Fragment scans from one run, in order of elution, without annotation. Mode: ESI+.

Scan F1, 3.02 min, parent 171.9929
Product m/z, int [%]
56.9655, 30
67.0549, 5
84.9603, 100
85.9636, 24
90.9574, 5
97.0079, 6
99.0037, 20
102.9707, 14
103.9740, 6
105.0035, 6
109.1016, 4
122.0195, 32
131.9970, 10
132.0036, 6
132.0144, 5
132.0508, 8
150.0075, 8
150.0142, 24

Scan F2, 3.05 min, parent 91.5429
Product m/z, int [%]
56.9655, 56
58.9615, 100
59.9616, 5
62.0244, 9
68.0122, 4
71.0297, 46
71.0808, 4
80.0165, 9
80.0349, 6
82.0143, 9
84.8990, 4

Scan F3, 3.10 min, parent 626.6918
Product m/z, int [%]
122.9247, 95
206.8858, 100
290.8470, 11

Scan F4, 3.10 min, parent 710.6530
Product m/z, int [%]
122.9247, 91
206.8858, 100
290.8470, 19

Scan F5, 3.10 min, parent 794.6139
Product m/z, int [%]
122.9247, 94
206.8858, 100
290.8470, 37

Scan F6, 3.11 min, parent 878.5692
Product m/z, int [%]
122.9247, 100
124.9228, 21
206.8859, 89
208.8840, 31
208.9725, 4
290.8471, 45
292.8451, 23

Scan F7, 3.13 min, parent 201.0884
Product m/z, int [%]
56.9655, 14
84.9602, 25
100.0248, 18
105.0038, 7
113.9641, 6
114.0552, 5
118.0352, 100
129.0510, 28
130.0350, 13
131.9745, 6
136.0455, 38
145.0456, 8
147.0612, 6
150.0076, 11
155.9749, 7
173.0408, 47
174.0245, 8
191.0514, 19

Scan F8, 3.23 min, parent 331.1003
Product m/z, int [%]
56.9655, 52
97.9917, 6
116.0022, 6
124.0072, 18
134.0125, 2
142.0176, 100
159.0441, 5
160.0282, 64
178.0385, 2
185.0233, 6
203.0339, 85
221.0446, 21
313.0817, 24
314.0657, 8

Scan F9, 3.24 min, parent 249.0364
Product m/z, int [%]
70.9985, 7
82.9983, 15
101.0088, 100
113.0086, 10
119.0192, 87
129.0034, 52
131.0191, 17
143.0189, 51
147.0139, 79
155.0188, 10
159.0139, 12
161.0295, 29
173.0295, 6
177.0243, 5
185.0299, 5
189.0244, 59
221.0511, 7
249.0369, 6

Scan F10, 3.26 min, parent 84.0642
Product m/z, int [%]
53.0029, 3
56.0502, 100

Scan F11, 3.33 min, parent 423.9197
Product m/z, int [%]
50.9061, 5
143.0551, 6
143.1190, 6
154.9955, 5
160.0628, 5
162.0998, 5
162.9556, 7
163.1585, 5
163.8560, 5
174.1879, 6
210.8089, 6
218.8273, 11
218.8346, 6
222.0291, 14
230.9222, 54
299.2940, 5
312.8739, 5
322.9694, 100

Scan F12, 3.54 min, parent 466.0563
Product m/z, int [%]
59.0096, 5
61.0911, 4
132.8489, 3
133.8480, 3
139.9146, 4
154.0340, 4
181.9112, 4
185.0422, 21
185.1261, 4
200.1541, 4
203.0525, 47
305.1508, 4
314.0876, 5
323.1898, 4
365.1049, 100
381.0799, 12

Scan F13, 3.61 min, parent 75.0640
Product m/z, int [%]
50.3730, 4
51.8877, 4
52.7753, 4
54.2347, 4
55.2381, 4
55.8693, 5
57.0454, 64
57.0535, 45
58.0294, 100
64.0983, 5
64.3002, 5
69.6708, 5
72.7736, 4
75.0640, 68

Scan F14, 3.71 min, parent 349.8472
Product m/z, int [%]
58.9951, 3
69.9732, 3
91.9995, 3
94.9301, 95
150.9193, 3
178.1263, 3
185.9906, 3
194.8100, 4
203.2556, 3
206.8859, 24
222.2241, 3
248.8963, 100
298.2078, 3
336.6886, 3

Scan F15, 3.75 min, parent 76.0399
Product m/z, int [%]
58.0294, 35
58.0658, 15
59.0498, 11
76.0399, 100

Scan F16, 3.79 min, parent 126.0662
Product m/z, int [%]
56.9654, 18
71.9525, 3
84.0561, 6
84.9602, 100
85.0514, 4
102.9706, 17
108.0448, 3
120.9810, 5

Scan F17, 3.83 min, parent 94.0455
Product m/z, int [%]
62.0245, 15
67.0298, 3
71.0298, 100
80.0351, 4
82.0144, 3

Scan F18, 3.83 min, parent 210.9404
Product m/z, int [%]
53.0030, 4
56.9654, 15
60.9873, 5
67.0549, 5
78.9977, 5
84.9603, 6
94.9301, 12
97.0080, 5
99.0038, 9
107.0088, 6
125.0191, 83
132.9875, 4
149.0026, 10
150.9982, 100
169.0089, 10
178.9933, 6
197.0036, 27
210.9408, 10

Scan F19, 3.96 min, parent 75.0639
Product m/z, int [%]
50.4802, 5
54.3596, 7
56.9655, 100
57.0342, 14
57.0454, 64
57.0535, 44
58.0294, 97
58.0532, 6
60.8037, 6
66.0637, 5
72.3907, 6
75.0639, 40

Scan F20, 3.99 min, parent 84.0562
Product m/z, int [%]
56.0502, 30
67.0548, 1
84.0562, 100

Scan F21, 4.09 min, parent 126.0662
Product m/z, int [%]
56.9655, 17
71.9525, 3
84.0562, 3
84.9603, 100
102.9707, 16
120.9810, 4

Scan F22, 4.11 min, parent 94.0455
Product m/z, int [%]
62.0245, 20
67.0298, 11
71.0297, 100
80.0350, 9

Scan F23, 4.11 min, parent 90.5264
Product m/z, int [%]
56.9655, 100
70.0132, 6
79.0184, 13

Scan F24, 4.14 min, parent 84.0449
Product m/z, int [%]
53.0030, 1
56.0501, 20
84.0450, 100

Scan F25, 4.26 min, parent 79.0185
Product m/z, int [%]
56.9655, 100
58.5053, 10
63.9984, 11
67.5106, 24
76.5159, 3
79.0218, 12

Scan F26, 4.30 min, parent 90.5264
Product m/z, int [%]
56.9655, 100
70.0131, 4
72.9377, 2
79.0184, 15
88.0235, 2

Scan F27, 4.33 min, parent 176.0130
Product m/z, int [%]
56.9655, 6
60.9871, 5
62.9905, 5
69.0704, 4
78.9976, 35
81.0010, 11
84.9602, 9
88.9530, 4
96.0813, 4
97.0080, 100
106.9922, 35
122.0194, 7
125.0027, 86
130.0169, 8
135.0033, 5
153.0138, 7
158.0028, 19
176.0133, 13

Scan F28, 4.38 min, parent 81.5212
Product m/z, int [%]
56.9655, 100
64.9896, 5
69.9018, 5
79.0547, 26

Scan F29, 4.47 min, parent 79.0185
Product m/z, int [%]
56.9655, 100
58.5053, 8
61.0114, 2
63.9984, 10
67.5105, 24
76.5158, 5
79.0184, 3
79.0218, 12

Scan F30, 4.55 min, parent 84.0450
Product m/z, int [%]
53.0029, 1
56.0501, 22
67.0549, 1
84.0449, 100

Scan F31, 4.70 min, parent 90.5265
Product m/z, int [%]
56.9655, 100
70.0132, 4
72.9377, 17
79.0185, 11

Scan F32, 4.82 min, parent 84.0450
Product m/z, int [%]
56.0502, 21
84.0450, 100

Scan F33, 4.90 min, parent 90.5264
Product m/z, int [%]
56.9655, 100
70.0132, 5
72.9377, 3
79.0185, 12

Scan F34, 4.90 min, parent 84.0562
Product m/z, int [%]
56.0502, 29
84.0562, 100

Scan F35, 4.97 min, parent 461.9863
Product m/z, int [%]
56.9655, 83
88.9374, 12
98.9758, 69
116.9862, 30
134.9788, 29
134.9966, 12
152.9894, 13
155.9792, 16
173.9898, 13
188.0053, 85
206.0159, 36
219.9774, 12
230.0155, 20
237.9879, 21
246.0108, 42
264.0212, 100
279.9984, 22
382.0406, 16

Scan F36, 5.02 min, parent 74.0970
Product m/z, int [%]
55.9635, 1
56.0502, 34
57.0342, 10
57.0706, 2
74.0971, 100

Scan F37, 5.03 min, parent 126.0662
Product m/z, int [%]
56.9655, 18
71.9525, 3
84.0562, 2
84.9603, 100
102.9707, 14
120.9810, 4

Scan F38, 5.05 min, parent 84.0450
Product m/z, int [%]
53.0029, 1
56.0502, 19
84.0450, 100

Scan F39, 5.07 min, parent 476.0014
Product m/z, int [%]
56.9655, 83
84.9602, 11
88.9374, 11
97.9679, 13
98.9758, 79
116.9862, 35
118.9476, 14
185.9898, 30
202.0210, 55
220.0317, 17
233.9927, 10
234.0020, 13
244.0319, 20
252.0035, 10
260.0264, 70
278.0368, 100
294.0142, 12
396.0544, 13

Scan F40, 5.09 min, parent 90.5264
Product m/z, int [%]
56.9655, 100
70.0133, 5
72.9377, 2
79.0185, 13

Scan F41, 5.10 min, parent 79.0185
Product m/z, int [%]
56.9655, 100
58.5053, 11
63.9984, 4
67.5106, 26
74.9760, 2
76.5158, 4
79.0185, 5
79.0218, 6

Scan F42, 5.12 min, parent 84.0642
Product m/z, int [%]
53.0029, 3
56.0502, 100
67.0298, 3
67.0548, 3

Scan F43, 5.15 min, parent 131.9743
Product m/z, int [%]
56.9655, 2
60.9871, 17
61.0113, 49
64.0188, 2
68.0501, 7
71.9908, 16
72.9378, 3
76.0263, 2
78.9976, 23
80.9932, 8
90.9037, 6
93.0370, 3
94.0367, 3
97.0081, 36
99.0037, 66
104.0089, 3
122.0195, 100
126.9985, 2

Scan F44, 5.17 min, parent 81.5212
Product m/z, int [%]
51.9893, 6
55.0658, 6
56.9655, 100
79.0548, 25

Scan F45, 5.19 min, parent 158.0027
Product m/z, int [%]
54.9476, 21
60.9872, 4
67.0549, 5
70.0658, 3
70.9424, 25
74.0242, 4
78.9976, 32
88.9529, 10
95.0497, 4
95.0859, 3
97.0081, 100
106.9923, 27
111.9687, 49
112.0760, 4
113.0600, 4
125.0027, 84
129.9791, 19
139.9632, 3

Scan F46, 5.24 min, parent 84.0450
Product m/z, int [%]
56.0502, 22
84.0450, 100

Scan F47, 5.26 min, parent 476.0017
Product m/z, int [%]
56.9655, 66
84.9603, 9
88.9373, 17
97.9680, 11
98.9758, 71
116.9861, 36
118.9477, 8
185.9896, 25
202.0208, 45
204.0002, 9
220.0313, 14
234.0021, 10
244.0315, 18
252.0034, 13
260.0262, 57
276.0031, 8
278.0367, 100
396.0554, 11

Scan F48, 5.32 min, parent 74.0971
Product m/z, int [%]
56.0502, 32
57.0342, 12
57.0706, 3
74.0971, 100

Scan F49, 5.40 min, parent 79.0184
Product m/z, int [%]
53.0392, 2
56.9655, 100
58.5053, 11
62.1797, 2
63.9984, 10
67.5105, 24
74.9759, 2
76.5157, 5
77.0392, 3
79.0186, 3
79.0218, 11

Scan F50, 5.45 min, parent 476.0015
Product m/z, int [%]
56.9655, 90
88.9374, 17
97.9679, 11
98.9758, 78
116.9862, 36
118.9476, 10
134.9966, 10
185.9897, 25
202.0209, 49
204.0001, 10
220.0316, 16
234.0020, 12
244.0315, 19
252.0035, 14
260.0263, 55
278.0369, 100
294.0139, 9
396.0554, 14

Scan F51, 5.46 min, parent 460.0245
Product m/z, int [%]
101.0088, 10
119.0192, 16
131.0190, 12
140.0556, 13
158.0662, 10
168.0454, 7
186.0434, 27
204.0540, 60
217.0379, 10
218.0280, 61
220.0489, 11
236.0261, 15
244.0488, 12
262.0593, 100
278.0365, 8
362.0577, 8
364.0909, 10
380.0816, 36

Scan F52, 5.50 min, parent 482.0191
Product m/z, int [%]
55.0549, 31
71.9909, 7
104.9926, 21
114.0375, 5
142.9386, 100
144.9911, 13
181.0273, 9
194.0226, 7
199.0380, 28
200.0175, 7
208.0384, 6
240.0102, 48
241.0117, 16
273.0011, 6
282.9881, 6
319.9669, 8
337.9774, 9
382.0565, 23

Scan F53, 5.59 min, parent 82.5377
Product m/z, int [%]
55.0550, 3
56.0501, 9
62.0245, 22
71.0297, 100
80.0349, 3

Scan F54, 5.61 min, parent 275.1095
Product m/z, int [%]
56.9655, 53
110.9757, 43
128.9861, 35
146.9965, 15
156.9809, 22
174.9915, 100
193.0020, 56
275.1100, 93

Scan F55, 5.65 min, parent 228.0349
Product m/z, int [%]
55.9351, 13
68.9828, 20
78.9976, 10
86.9932, 42
97.0081, 31
105.0036, 83
123.0141, 13
131.0192, 17
133.0078, 15
159.0139, 16
163.9403, 11
176.9975, 18
177.0244, 10
187.0088, 100
195.0080, 15
204.9923, 17
205.0193, 63
223.0029, 27

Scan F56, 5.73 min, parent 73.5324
Product m/z, int [%]
55.0550, 57
55.9971, 17
56.0502, 74
56.0583, 100
57.0343, 23
59.4910, 22
69.1150, 17
70.5414, 20
71.0299, 31

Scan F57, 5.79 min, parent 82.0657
Product m/z, int [%]
53.0029, 100
53.9982, 16
54.0108, 3
55.0549, 2
62.0245, 14
67.9899, 9
71.0298, 83
73.0204, 2
78.0095, 4
80.0349, 5
82.0657, 11

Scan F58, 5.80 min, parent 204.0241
Product m/z, int [%]
55.0550, 6
56.9655, 9
62.9906, 4
68.9978, 100
78.9977, 3
81.0011, 17
82.0657, 4
84.9603, 16
97.0080, 7
99.0037, 18
113.0193, 54
122.0195, 28
136.0350, 23
162.0586, 12
171.0263, 4
181.0089, 99
199.0192, 4
204.0247, 10

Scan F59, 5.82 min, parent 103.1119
Product m/z, int [%]
53.0029, 5
54.0063, 10
55.0549, 3
56.9656, 10
58.9615, 19
60.0451, 100
61.0114, 36
61.0404, 37
62.0244, 3
68.0122, 4
71.0298, 16
80.0165, 11
80.0350, 26
80.9700, 3
82.0144, 16
85.9903, 3
100.0248, 42
101.0255, 4

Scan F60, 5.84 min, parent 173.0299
Product m/z, int [%]
56.9655, 4
60.9872, 8
72.9377, 3
78.9976, 8
80.9933, 7
90.9037, 21
93.0372, 3
97.0081, 13
98.9758, 5
99.0037, 50
104.0090, 4
109.1016, 3
122.0195, 100
131.9297, 3
131.9745, 3
132.0037, 18
149.9405, 13
150.0143, 90

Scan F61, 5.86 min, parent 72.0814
Product m/z, int [%]
53.0393, 1
55.0549, 47
56.0502, 1
57.0580, 18
72.0814, 100

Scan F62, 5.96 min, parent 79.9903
Product m/z, int [%]
53.0029, 100
53.4062, 5
53.9982, 16
55.1991, 5
58.4064, 5
60.7183, 5
65.4395, 5
67.9899, 24

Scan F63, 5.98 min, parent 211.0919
Product m/z, int [%]
56.9655, 4
60.9871, 7
68.9827, 9
78.9976, 8
80.9933, 7
82.0143, 3
84.9603, 5
86.9932, 13
97.0080, 14
99.0037, 100
100.0247, 8
105.0036, 23
126.9983, 27
128.0194, 18
146.0298, 3
147.0502, 8
147.0633, 12
165.0740, 12

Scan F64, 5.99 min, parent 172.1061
Product m/z, int [%]
56.9655, 5
85.0750, 2
98.9758, 19
99.0904, 3
109.0747, 22
116.9862, 5
119.0180, 2
126.1011, 100
128.0233, 2
137.0694, 2
140.0412, 2
149.0466, 3
152.9859, 2
158.9966, 8
172.1064, 3

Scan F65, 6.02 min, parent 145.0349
Product m/z, int [%]
60.9872, 12
62.9297, 5
75.0267, 7
78.9977, 17
84.9603, 2
93.0371, 13
97.0081, 34
99.0037, 4
104.0091, 3
121.9664, 6
122.0195, 100
145.0351, 2

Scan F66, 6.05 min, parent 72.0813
Product m/z, int [%]
53.0393, 1
55.0549, 45
56.0502, 2
57.0580, 18
72.0814, 100

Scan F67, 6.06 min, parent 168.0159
Product m/z, int [%]
56.9655, 10
67.9356, 2
84.9603, 100
85.9636, 20
102.9707, 18
103.9741, 3
117.0400, 3
120.0810, 10
120.9811, 5
121.0845, 2
121.9936, 3
122.0877, 6
126.0777, 5
143.9970, 2
145.0096, 2

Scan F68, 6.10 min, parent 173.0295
Product m/z, int [%]
56.9655, 6
60.9871, 6
78.9976, 10
80.9932, 6
90.9037, 23
97.0081, 16
98.9757, 5
99.0037, 52
104.0090, 4
116.9862, 4
122.0195, 100
126.1010, 6
127.1043, 9
131.9299, 4
131.9743, 5
132.0037, 17
149.9404, 14
150.0142, 85

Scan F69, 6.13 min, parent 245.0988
Product m/z, int [%]
55.9351, 9
70.0657, 5
72.9377, 5
80.9322, 5
80.9345, 5
84.9603, 21
100.9992, 10
106.8504, 6
113.9638, 7
116.9665, 7
141.0257, 6
143.8153, 5
153.8609, 6
162.0071, 8
219.9077, 12
221.9303, 13
245.0995, 100

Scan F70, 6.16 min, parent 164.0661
Product m/z, int [%]
60.9872, 7
78.9976, 9
82.0144, 2
97.0081, 13
99.0036, 4
100.0248, 14
101.0088, 3
104.0090, 3
118.0352, 5
119.0192, 5
122.0195, 100
143.0190, 5
145.0350, 2
146.0600, 2
155.0189, 7
161.0296, 3

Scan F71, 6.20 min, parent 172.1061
Product m/z, int [%]
56.9655, 4
85.0750, 2
98.9758, 12
99.0905, 4
109.0748, 22
116.9862, 4
126.1012, 100
140.0412, 3
158.9966, 5
172.1064, 3

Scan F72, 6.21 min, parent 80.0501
Product m/z, int [%]
53.0029, 60
53.9981, 11
67.9899, 10
80.0501, 100

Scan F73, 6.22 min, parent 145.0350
Product m/z, int [%]
60.9872, 14
62.9298, 5
75.0267, 5
78.9976, 16
93.0371, 9
97.0081, 31
99.0037, 4
104.0089, 3
121.9664, 6
122.0196, 100
145.0351, 2

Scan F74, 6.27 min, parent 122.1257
Product m/z, int [%]
56.9655, 72
60.9871, 4
70.0132, 27
78.9976, 3
79.0185, 100
81.0453, 4
88.0237, 9
95.0609, 2
97.0081, 10
105.0613, 2

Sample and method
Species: Arabidopsis thaliana
Acquired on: Q Exactive
Preparation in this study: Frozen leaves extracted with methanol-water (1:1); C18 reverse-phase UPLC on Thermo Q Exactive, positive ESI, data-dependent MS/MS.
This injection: treatment: wounding; material: leaves; genotype: wild type (Col); method: C18 reverse phase, positive ESI, Q Exactive; time: 3 h after wounding; extract: methanol-water (1:1); setting: far-red enriched light
Title: Athaliana WT mutant 0-6h positive mode
